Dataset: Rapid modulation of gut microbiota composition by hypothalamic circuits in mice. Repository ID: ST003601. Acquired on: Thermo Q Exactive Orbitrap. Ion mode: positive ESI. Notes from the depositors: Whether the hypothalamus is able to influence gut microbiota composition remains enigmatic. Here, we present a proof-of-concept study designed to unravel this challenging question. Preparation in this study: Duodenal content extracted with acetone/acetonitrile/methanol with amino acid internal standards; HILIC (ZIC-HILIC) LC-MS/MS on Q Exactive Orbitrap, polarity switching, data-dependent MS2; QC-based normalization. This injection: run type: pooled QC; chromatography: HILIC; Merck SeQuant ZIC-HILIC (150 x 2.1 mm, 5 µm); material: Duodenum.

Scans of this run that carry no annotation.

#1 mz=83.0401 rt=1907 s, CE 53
51.8830 (55)
58.8821 (64)
74.0962 (100)

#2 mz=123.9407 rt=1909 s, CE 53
50.4084 (78)
51.8243 (88)
54.4578 (89)
66.2999 (90)
80.1847 (100)

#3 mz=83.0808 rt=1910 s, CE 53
67.9450 (93)
74.0965 (100)

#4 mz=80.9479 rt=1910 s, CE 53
53.9979 (47)
54.0342 (100)

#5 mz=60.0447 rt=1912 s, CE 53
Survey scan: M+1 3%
51.0887 (4)
53.9078 (4)
56.6400 (5)
60.0447 (100)

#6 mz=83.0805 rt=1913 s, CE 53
60.8919 (73)
67.8865 (73)
74.0964 (100)

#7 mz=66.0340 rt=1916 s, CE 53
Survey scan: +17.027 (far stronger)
51.2050 (4)
59.7593 (4)
66.0340 (100)

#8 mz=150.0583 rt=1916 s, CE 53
56.0497 (98)
61.0108 (95)
96.8897 (87)
104.0527 (100)

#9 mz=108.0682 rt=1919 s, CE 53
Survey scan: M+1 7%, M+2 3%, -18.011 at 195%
62.9999 (67)
67.0420 (70)
73.9365 (66)
92.0012 (100)

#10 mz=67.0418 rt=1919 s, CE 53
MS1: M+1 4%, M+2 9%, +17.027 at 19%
51.8278 (94)
53.0865 (100)
57.1365 (95)

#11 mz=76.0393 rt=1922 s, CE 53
50.4186 (71)
52.0060 (69)
52.1701 (80)
53.1854 (72)
58.0656 (100)
60.3828 (76)
63.8295 (71)
66.7881 (70)

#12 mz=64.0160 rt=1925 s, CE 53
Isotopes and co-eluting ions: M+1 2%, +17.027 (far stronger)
64.0186 (100)

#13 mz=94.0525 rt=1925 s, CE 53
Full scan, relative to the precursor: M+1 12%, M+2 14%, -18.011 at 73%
51.6756 (64)
52.0185 (100)
54.5303 (63)
63.6072 (66)
72.2700 (77)
74.1869 (69)
74.8851 (81)

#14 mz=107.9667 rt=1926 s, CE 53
61.0499 (86)
62.9998 (100)

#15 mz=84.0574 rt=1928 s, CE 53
53.0025 (76)
56.0499 (100)
59.9919 (63)
76.9320 (57)

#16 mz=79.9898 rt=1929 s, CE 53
50.1342 (77)
51.1932 (80)
58.4136 (77)
59.5318 (82)
61.9880 (88)
72.0019 (100)
72.4282 (94)

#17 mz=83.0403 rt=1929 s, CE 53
50.2096 (80)
51.4988 (84)
66.0637 (100)

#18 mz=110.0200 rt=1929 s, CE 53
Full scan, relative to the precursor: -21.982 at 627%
51.2085 (78)
60.6060 (91)
83.2648 (100)

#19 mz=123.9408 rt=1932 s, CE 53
59.0680 (37)
69.8969 (27)
77.0915 (100)
79.9503 (33)
92.0016 (63)
104.0380 (35)

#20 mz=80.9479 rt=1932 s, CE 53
53.9979 (48)
54.0342 (100)

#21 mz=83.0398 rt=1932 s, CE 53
53.0126 (100)
58.9802 (82)

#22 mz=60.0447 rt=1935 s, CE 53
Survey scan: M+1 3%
53.0346 (5)
60.0447 (100)

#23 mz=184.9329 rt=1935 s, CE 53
58.8683 (74)
79.4436 (79)
100.3779 (100)
104.5520 (73)

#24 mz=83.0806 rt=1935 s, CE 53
52.9423 (63)
54.1139 (68)
57.8438 (88)
62.2561 (74)
75.1725 (100)

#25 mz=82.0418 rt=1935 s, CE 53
54.0344 (62)
55.0376 (100)
60.7595 (58)
63.1673 (62)
66.2496 (56)
71.5053 (77)
76.8304 (62)
77.6858 (58)

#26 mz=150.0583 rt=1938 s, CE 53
56.0497 (100)
61.0110 (51)
104.0531 (62)
109.0225 (56)

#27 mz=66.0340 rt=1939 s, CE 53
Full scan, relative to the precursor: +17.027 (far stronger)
52.0694 (4)
54.8973 (4)
55.2750 (3)
55.4147 (5)
66.0340 (100)

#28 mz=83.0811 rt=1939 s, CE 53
61.0929 (77)
64.0115 (100)
72.0781 (91)
81.1142 (93)

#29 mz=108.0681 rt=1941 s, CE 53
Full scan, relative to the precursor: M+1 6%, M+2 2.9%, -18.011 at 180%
50.0652 (59)
55.1024 (58)
72.2736 (61)
77.6112 (53)
78.7541 (53)
81.2622 (64)
85.8017 (61)
90.3940 (63)
92.0031 (100)
102.3033 (59)

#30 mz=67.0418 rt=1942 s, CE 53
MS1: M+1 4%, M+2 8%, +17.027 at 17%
57.0403 (89)
61.4995 (100)

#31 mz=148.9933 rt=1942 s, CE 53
53.6004 (55)
56.8210 (56)
57.5748 (61)
58.8703 (65)
68.0699 (64)
86.5337 (62)
86.7187 (62)
92.0050 (100)
132.6604 (70)
143.1855 (74)

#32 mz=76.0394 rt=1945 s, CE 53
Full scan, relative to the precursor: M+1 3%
51.4555 (39)
58.0655 (100)
61.1471 (40)

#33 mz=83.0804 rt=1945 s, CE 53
50.7713 (30)
56.0497 (33)
56.1495 (36)
56.2785 (30)
74.0964 (100)

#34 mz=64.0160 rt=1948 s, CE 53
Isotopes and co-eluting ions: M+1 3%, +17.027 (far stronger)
54.1672 (47)
58.9517 (53)
64.0185 (100)

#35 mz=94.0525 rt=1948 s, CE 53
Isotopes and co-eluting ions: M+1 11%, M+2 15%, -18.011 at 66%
52.0186 (100)
57.9893 (69)
61.9080 (71)
94.0530 (84)

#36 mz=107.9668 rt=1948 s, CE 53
58.9123 (72)
63.0469 (79)
92.0015 (100)

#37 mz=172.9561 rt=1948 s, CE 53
86.0965 (100)
132.1021 (22)
146.0728 (5)

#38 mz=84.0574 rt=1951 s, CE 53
50.6968 (28)
56.0499 (100)
64.3710 (34)

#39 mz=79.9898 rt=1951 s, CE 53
53.0221 (100)
56.5850 (67)

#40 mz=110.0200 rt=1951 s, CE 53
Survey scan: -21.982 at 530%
54.9919 (68)
91.9025 (85)
92.0030 (100)

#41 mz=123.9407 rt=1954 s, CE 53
50.1426 (50)
52.0353 (59)
88.2409 (72)
92.0008 (100)
98.2721 (71)

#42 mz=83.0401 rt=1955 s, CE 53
54.1428 (100)
62.2636 (89)
75.2065 (90)

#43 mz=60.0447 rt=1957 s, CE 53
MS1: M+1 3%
58.9522 (1)
58.9840 (1)
59.6155 (1)
60.0447 (28)
60.0811 (100)

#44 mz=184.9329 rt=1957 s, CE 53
50.9464 (72)
59.0808 (74)
61.9823 (73)
92.0024 (100)
181.1064 (81)

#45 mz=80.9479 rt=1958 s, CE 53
53.9979 (44)
54.0342 (100)

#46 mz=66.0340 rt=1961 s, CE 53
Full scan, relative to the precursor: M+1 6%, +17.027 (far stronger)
65.3299 (4)
66.0341 (100)

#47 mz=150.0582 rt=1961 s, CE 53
56.0497 (97)
61.0109 (100)
89.1041 (54)
92.0019 (72)
133.0319 (69)

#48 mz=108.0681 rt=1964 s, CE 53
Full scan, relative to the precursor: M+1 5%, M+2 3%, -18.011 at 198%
51.0105 (58)
75.9433 (72)
88.9598 (68)
92.0010 (100)

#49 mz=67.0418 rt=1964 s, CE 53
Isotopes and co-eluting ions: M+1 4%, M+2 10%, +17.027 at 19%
56.6488 (86)
56.8601 (91)
57.8594 (100)

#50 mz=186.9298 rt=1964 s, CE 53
62.9293 (100)
73.0007 (55)
92.0049 (70)
101.9682 (58)
133.0893 (76)

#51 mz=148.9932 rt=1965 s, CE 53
58.1292 (100)
68.3327 (92)
76.7748 (98)
145.9003 (96)

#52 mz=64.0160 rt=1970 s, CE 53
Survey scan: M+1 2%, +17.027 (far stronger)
54.0478 (40)
60.4678 (40)
64.0184 (100)

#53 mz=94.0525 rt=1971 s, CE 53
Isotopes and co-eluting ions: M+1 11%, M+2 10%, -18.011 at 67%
52.0186 (100)
53.0262 (66)
92.0030 (76)

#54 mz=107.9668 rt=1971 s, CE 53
53.0273 (71)
66.0342 (100)
77.0861 (97)

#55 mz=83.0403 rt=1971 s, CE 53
61.1429 (100)

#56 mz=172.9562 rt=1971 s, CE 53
55.7728 (4)
86.0965 (100)
92.0052 (5)
132.1021 (22)
145.4762 (5)

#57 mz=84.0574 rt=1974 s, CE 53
51.0977 (34)
51.4448 (37)
56.0498 (100)
57.1508 (37)
59.1284 (46)
63.1886 (38)
71.8130 (39)
78.3318 (41)

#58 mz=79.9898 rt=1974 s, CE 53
55.0263 (85)
65.2674 (89)
65.9678 (100)

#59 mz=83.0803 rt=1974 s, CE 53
56.8419 (77)
64.6923 (100)

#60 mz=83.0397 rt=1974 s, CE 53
60.9910 (36)
74.0963 (100)
76.0341 (44)

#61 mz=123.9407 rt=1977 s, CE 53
77.0911 (100)
92.0020 (92)

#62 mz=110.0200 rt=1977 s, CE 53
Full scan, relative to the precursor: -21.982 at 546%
51.6566 (50)
53.3973 (62)
53.5004 (63)
67.5698 (65)
73.6785 (55)
87.6572 (71)
88.2982 (68)
92.0016 (100)
92.3839 (72)

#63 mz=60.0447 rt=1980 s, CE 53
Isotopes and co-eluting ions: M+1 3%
60.0447 (31)
60.0811 (100)

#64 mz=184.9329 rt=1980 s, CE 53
92.0016 (100)
95.1179 (53)
102.1275 (59)
121.1182 (55)
